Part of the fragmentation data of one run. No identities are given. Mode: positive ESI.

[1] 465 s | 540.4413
340.3253 1.00; 283.2660 0.28; 341.3266 0.21; 123.1186 0.12; 133.0861 0.11; 102.0925 0.10; 177.1168 0.06; 366.3424 0.05; 89.0611 0.05; 300.2925 0.04; 284.2709 0.03; 124.1216 0.03; 81.0720 0.02; 342.3302 0.02; 327.2071 0.02; 95.0856 0.02

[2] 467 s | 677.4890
677.4886 1.00; 365.1407 0.27; 337.1074 0.12; 366.1438 0.05; 338.1109 0.03; 675.4593 0.01; 227.1288 0.01

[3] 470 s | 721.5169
721.5155 1.00; 719.4449 0.05; 133.0868 0.02; 718.4477 0.02; 407.0597 0.01; 337.1075 0.01; 409.0638 0.01; 184.0762 0.01

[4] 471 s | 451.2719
451.2722 1.00; 233.1551 0.11; 395.2083 0.09; 205.1602 0.08; 133.0875 0.08; 435.3324 0.07; 229.1602 0.04; 215.1436 0.04; 135.1159 0.04; 247.1689 0.04; 449.3335 0.04; 149.0992 0.03; 187.1463 0.03; 448.2929 0.03; 177.1174 0.02; 449.2759 0.02; 396.2080 0.02; 163.1113 0.02; 448.3288 0.02

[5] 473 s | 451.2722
451.2721 1.00; 133.0885 0.11; 229.1599 0.10; 205.1617 0.10; 89.0619 0.08; 395.2090 0.07; 239.1546 0.06; 233.1543 0.04; 175.1098 0.04; 215.1476 0.04; 435.3759 0.04; 95.0826 0.04; 199.1512 0.03; 435.3398 0.03; 383.3266 0.03; 125.0608 0.03; 107.0850 0.03; 449.2956 0.03

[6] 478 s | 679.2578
365.1396 1.00; 337.1083 0.49; 677.4885 0.30; 366.1429 0.22; 338.1096 0.10; 367.1428 0.05; 133.0876 0.03

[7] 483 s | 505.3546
505.3549 1.00; 502.3860 0.15; 503.3842 0.06; 156.0777 0.02; 503.3289 0.02; 337.1635 0.02; 501.3831 0.02; 101.0604 0.01; 186.0885 0.01

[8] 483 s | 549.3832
549.3812 1.00; 546.4108 0.18; 337.1075 0.08; 547.3665 0.06; 338.1185 0.02; 421.2184 0.01; 233.0797 0.01; 546.4893 0.01

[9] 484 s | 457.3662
455.3567 1.00; 421.3504 0.50; 422.3534 0.19; 437.3456 0.16; 439.3606 0.15; 440.3665 0.08; 187.1492 0.05; 175.1498 0.05; 121.1017 0.05; 149.1329 0.05; 438.3505 0.05; 203.1455 0.04; 215.1451 0.04; 189.1665 0.04; 161.1331 0.04; 133.1028 0.04; 423.3554 0.04; 173.1358 0.04; 137.1338 0.03; 135.1181 0.03; 193.1606 0.03; 216.1472 0.03; 135.0817 0.03; 95.0844 0.03; 107.0871 0.03; 123.1185 0.03; 403.3418 0.03; 109.1024 0.02

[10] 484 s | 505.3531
505.3538 1.00; 502.3846 0.24; 503.3869 0.07; 503.3402 0.04; 337.1635 0.02; 95.0920 0.02; 501.3775 0.02; 377.1998 0.01

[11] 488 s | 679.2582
365.1396 1.00; 337.1073 0.50; 366.1440 0.21; 338.1106 0.09; 514.4124 0.04; 677.4807 0.03

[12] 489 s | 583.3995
583.3987 1.00; 117.0932 0.03; 581.4029 0.03; 580.3665 0.02; 389.2528 0.02; 580.8786 0.01; 159.1146 0.01; 175.1380 0.01; 390.2551 0.01

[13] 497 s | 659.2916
659.2932 1.00; 657.4661 0.11; 601.3080 0.04; 656.4674 0.02; 583.2406 0.02

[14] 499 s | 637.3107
581.2473 1.00; 393.0894 0.41; 582.2517 0.36; 637.3111 0.36; 525.1855 0.35; 337.0259 0.31; 147.1186 0.08; 394.0928 0.08; 526.1896 0.07; 469.1217 0.07; 583.2524 0.06; 239.0461 0.04; 337.1079 0.04; 295.1132 0.03; 634.4745 0.03; 635.4378 0.03; 338.0299 0.03; 325.1991 0.02

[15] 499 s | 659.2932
659.2912 1.00; 657.4654 0.33; 337.1086 0.06; 349.2043 0.05

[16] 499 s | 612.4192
612.4214 1.00; 609.3443 0.07; 610.4238 0.05; 610.3514 0.05; 609.4224 0.04; 609.9147 0.03; 117.0912 0.03; 317.1773 0.02; 175.1328 0.02

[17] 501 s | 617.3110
617.3129 1.00; 540.0086 0.40; 315.0995 0.34; 269.1357 0.25; 259.0338 0.16; 477.9881 0.14; 613.9241 0.14; 389.1733 0.11; 614.4323 0.11; 615.4461 0.09; 561.2407 0.09; 558.0198 0.09; 393.9718 0.08; 475.9983 0.08; 331.0948 0.08; 413.9806 0.07; 179.0697 0.06; 333.1095 0.05; 455.9872 0.05; 543.2385 0.04; 541.0144 0.04; 415.9735 0.04; 167.0703 0.04; 316.1041 0.04; 317.1745 0.04; 275.0303 0.04; 487.1728 0.03; 331.9583 0.03

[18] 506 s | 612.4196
612.4195 1.00; 609.3438 0.09; 610.3446 0.05; 317.1759 0.04; 117.0930 0.03; 609.4125 0.03; 389.1667 0.02; 609.9116 0.02; 610.4355 0.02; 564.3818 0.02; 149.0614 0.02; 264.2654 0.02; 315.1003 0.02; 389.2531 0.02; 337.1053 0.01

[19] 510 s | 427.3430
427.3435 1.00; 424.4913 0.12; 425.4984 0.09; 161.1334 0.09; 120.0821 0.08; 145.1040 0.06; 95.0866 0.06; 180.9896 0.06; 81.0736 0.05; 425.3300 0.05; 163.1472 0.05

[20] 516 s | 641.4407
641.4398 1.00; 175.1335 0.02; 447.3003 0.02; 325.2003 0.02; 337.1085 0.02; 621.4247 0.02; 639.4274 0.02; 638.4216 0.02; 117.0926 0.02; 389.2489 0.02; 563.3786 0.01; 505.3372 0.01; 639.4785 0.01; 313.1964 0.01; 157.1047 0.01; 305.1596 0.01; 157.1241 0.01; 255.1640 0.01; 331.2105 0.01; 215.1462 0.01; 371.2469 0.01; 425.3396 0.01; 638.9357 0.01; 448.3037 0.01; 89.0619 0.01; 326.2041 0.01

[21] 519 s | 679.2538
365.1370 1.00; 337.1055 0.50; 366.1405 0.19; 338.1088 0.08; 677.4576 0.04; 367.1424 0.03

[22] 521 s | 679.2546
365.1379 1.00; 337.1065 0.44; 366.1414 0.18; 338.1072 0.08; 677.4472 0.03; 367.1443 0.02

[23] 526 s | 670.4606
670.4618 1.00; 667.5132 0.08; 668.5158 0.04; 668.4614 0.03; 667.4180 0.03; 117.0916 0.02; 505.3377 0.02; 365.1324 0.02; 337.1077 0.02; 389.2513 0.02; 447.3031 0.02; 273.1753 0.01; 651.6186 0.01

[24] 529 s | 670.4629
670.4617 1.00; 117.0915 0.03; 447.2960 0.02; 175.1335 0.02; 505.3387 0.02; 313.2009 0.02; 667.5192 0.02; 233.1774 0.01; 389.2536 0.01; 563.3802 0.01; 667.4648 0.01; 186.1267 0.01; 668.5311 0.01; 365.1363 0.01; 157.1040 0.01; 255.1604 0.01; 621.4138 0.01; 331.2014 0.01; 407.2194 0.01; 487.3239 0.01; 667.9550 0.01; 390.2643 0.01; 622.4148 0.01; 429.2859 0.01; 667.4221 0.01; 667.0834 0.01; 337.1098 0.01; 87.0467 0.01

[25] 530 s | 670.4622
670.4636 1.00; 447.2925 0.03; 407.2098 0.03; 389.2508 0.03; 175.1352 0.02; 505.3398 0.02; 117.0937 0.02; 667.5137 0.01; 668.5215 0.01; 621.4279 0.01; 563.3769 0.01; 667.4335 0.01; 313.1978 0.01; 390.2578 0.01; 157.1052 0.01; 233.1732 0.01; 331.2114 0.01; 487.3306 0.01; 371.2481 0.01; 365.1418 0.01; 561.3631 0.01; 255.1591 0.01; 506.3429 0.01; 186.1252 0.01; 543.2280 0.01; 564.3798 0.01; 278.9911 0.01

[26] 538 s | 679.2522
365.1358 1.00; 337.1041 0.49; 366.1398 0.25; 338.1078 0.10; 117.0915 0.05; 175.1353 0.04; 108.0863 0.03; 677.4565 0.02; 115.0751 0.02; 367.1427 0.02

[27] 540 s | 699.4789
699.4791 1.00; 184.0720 0.12; 389.2525 0.03; 117.0917 0.03; 505.3343 0.03; 447.2961 0.02; 563.3800 0.02; 175.1320 0.02; 697.4644 0.02; 157.1220 0.02; 186.1252 0.02; 233.1779 0.02; 621.4166 0.01; 157.1055 0.01; 331.2109 0.01; 679.4642 0.01; 371.2386 0.01; 448.2912 0.01; 506.3396 0.01; 81.0324 0.01; 680.4659 0.01; 311.2952 0.01; 696.4559 0.01; 429.2771 0.01; 233.1581 0.01; 337.1012 0.01; 349.1814 0.01; 445.2753 0.01

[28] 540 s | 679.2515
365.1360 1.00; 337.1048 0.48; 366.1393 0.23; 338.1095 0.10; 117.0914 0.09; 175.1322 0.05; 108.0860 0.05; 87.0446 0.04; 367.1437 0.03; 157.1219 0.03; 233.1743 0.02; 115.0752 0.02; 137.1075 0.02; 99.0803 0.02

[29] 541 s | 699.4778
699.4791 1.00; 184.0730 0.09; 389.2487 0.03; 117.0919 0.03; 447.2921 0.03; 175.1302 0.02; 505.3333 0.02; 186.1244 0.02; 621.4166 0.02; 563.3846 0.02; 679.4627 0.02; 157.1041 0.01; 233.1717 0.01; 331.2097 0.01; 696.4738 0.01; 506.3341 0.01; 176.1360 0.01; 697.4636 0.01; 448.2929 0.01; 680.4632 0.01; 619.4022 0.01; 622.4192 0.01; 291.2232 0.01; 311.2966 0.01

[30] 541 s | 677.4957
365.1356 1.00; 337.1043 0.50; 366.1396 0.22; 338.1071 0.10; 117.0910 0.10; 108.0859 0.08; 175.1329 0.06; 87.0449 0.06; 157.1224 0.05; 99.0807 0.03; 233.1750 0.03; 137.1068 0.03; 115.0736 0.03; 675.4617 0.03; 309.2280 0.02; 367.1424 0.02

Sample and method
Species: Homo sapiens
Acquired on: maXis
Preparation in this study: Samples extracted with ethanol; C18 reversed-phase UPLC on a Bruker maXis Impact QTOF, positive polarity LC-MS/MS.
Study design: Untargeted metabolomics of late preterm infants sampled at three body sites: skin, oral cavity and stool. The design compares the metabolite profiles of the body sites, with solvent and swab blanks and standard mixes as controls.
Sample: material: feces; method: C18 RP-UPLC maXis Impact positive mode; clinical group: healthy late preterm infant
